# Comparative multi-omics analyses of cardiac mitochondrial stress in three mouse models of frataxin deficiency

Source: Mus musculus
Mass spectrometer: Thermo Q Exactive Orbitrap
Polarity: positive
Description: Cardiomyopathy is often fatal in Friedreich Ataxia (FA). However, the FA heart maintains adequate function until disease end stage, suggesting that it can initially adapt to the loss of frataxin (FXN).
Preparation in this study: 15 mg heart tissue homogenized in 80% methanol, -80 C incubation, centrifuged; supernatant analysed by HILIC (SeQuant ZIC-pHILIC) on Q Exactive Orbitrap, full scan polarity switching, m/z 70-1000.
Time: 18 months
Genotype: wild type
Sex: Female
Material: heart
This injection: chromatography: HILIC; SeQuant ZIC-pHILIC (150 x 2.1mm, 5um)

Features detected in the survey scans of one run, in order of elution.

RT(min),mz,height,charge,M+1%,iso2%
0.10,181.014,1.5e5,-,-,-
0.21,140.070,4.0e4,-,-,-
0.42,217.105,3.6e4,-,-,-
0.44,360.180,3.5e4,-,-,-
0.60,114.063,3.6e4,-,-,-
0.66,140.071,3.7e4,-,-,-
0.90,74.071,3.7e4,-,-,-
0.99,301.162,3.1e4,-,-,-
0.99,152.022,3.1e4,-,-,-
1.05,140.070,3.2e4,-,-,-
1.12,433.005,3.2e4,-,-,-
1.31,83.062,8.7e4,-,-,-
1.33,114.062,3.2e4,-,-,-
1.44,140.070,3.4e4,-,-,-
1.46,281.971,5.4e4,-,-,-
1.46,114.063,3.1e4,-,-,-
1.48,136.048,7.6e4,-,-,-
1.59,366.949,3.2e4,-,-,-
1.64,393.298,3.1e4,-,-,-
1.70,140.070,3.4e4,-,-,-
1.72,165.925,3.7e4,-,-,-
1.77,80.948,3.4e4,-,-,-
1.79,708.511,5.4e4,-,-,-
1.79,804.265,4.0e4,1,68,-
1.79,663.454,3.6e4,-,-,-
1.81,654.332,2.0e5,1,35,-
1.81,582.207,1.1e5,1,54,37
1.81,656.226,9.6e4,1,51,35
1.81,730.245,6.1e4,1,70,46
1.81,508.189,4.8e4,-,-,-
1.81,680.480,4.5e4,-,-,-
1.83,554.176,2.5e5,1,39,31
1.83,628.195,2.1e5,1,58,39
1.83,536.165,1.4e5,1,50,34
1.83,702.213,1.4e5,1,63,43
1.83,610.184,1.4e5,1,47,36
1.83,371.101,1.2e5,1,27,-
1.83,776.232,9.1e4,1,78,54
1.83,223.064,6.8e4,-,-,-
1.83,850.251,6.2e4,1,76,65
1.83,637.305,4.3e4,-,-,-
1.83,297.082,4.3e4,-,-,-
1.83,682.363,4.3e4,-,-,-
1.83,924.269,4.1e4,1,61,-
1.83,284.972,3.7e4,-,-,-
1.85,684.203,1.5e5,1,59,49
1.85,463.130,8.5e4,1,43,-
1.85,445.120,4.6e4,-,-,-
1.85,114.062,3.4e4,-,-,-
1.87,449.348,3.7e5,1,28,-
1.87,434.312,1.2e5,-,-,-
1.87,480.157,1.1e5,1,40,30
1.87,463.364,7.9e4,-,-,-
1.87,396.104,7.2e4,-,-,-
1.87,616.463,5.9e4,-,-,-
1.87,190.071,3.8e4,-,-,-
1.87,426.304,3.5e4,-,-,-
1.89,311.126,3.0e5,1,18,-
1.89,528.410,2.8e5,1,31,-
1.89,498.363,2.0e5,1,29,-
1.89,383.266,1.0e5,-,-,-
1.89,483.352,9.1e4,-,-,-
1.89,482.369,8.7e4,-,-,-
1.89,398.241,8.3e4,-,-,-
1.89,622.339,7.0e4,-,-,-
1.89,563.376,5.2e4,-,-,-
1.89,114.070,3.2e4,-,-,-
1.92,460.269,2.6e5,-,-,-
1.92,424.327,2.2e5,1,19,-
1.92,334.202,1.8e5,-,-,-
1.92,521.309,1.1e5,-,-,-
1.92,368.263,9.6e4,-,-,-
1.92,594.308,6.9e4,-,-,-
1.92,484.347,6.6e4,-,-,-
1.92,768.537,6.2e4,1,44,-
1.92,544.405,4.6e4,-,-,-
1.92,796.568,4.4e4,-,-,-
1.92,473.265,4.3e4,-,-,-
1.92,572.325,3.4e4,-,-,-
1.94,352.153,2.7e5,1,17,-
1.94,415.211,1.1e5,-,-,-
1.94,327.100,8.0e4,-,-,-
1.94,301.215,7.7e4,-,-,-
1.94,464.270,7.4e4,-,-,-
1.94,668.491,6.3e4,-,-,-
1.94,432.251,5.7e4,-,-,-
1.94,387.193,5.6e4,-,-,-
1.94,412.290,4.3e4,-,-,-
1.94,445.276,4.2e4,-,-,-
1.94,414.215,3.5e4,-,-,-
1.96,387.180,1.6e5,1,29,-
1.96,357.278,9.4e4,-,-,-
1.96,584.397,9.4e4,-,-,-
1.96,589.352,6.3e4,-,-,-
1.96,500.410,3.9e4,-,-,-
1.96,240.232,3.7e4,-,-,-
1.96,577.281,3.4e4,-,-,-
1.98,366.285,1.7e5,-,-,-
1.98,599.263,1.0e5,-,-,-
1.98,354.249,7.2e4,-,-,-
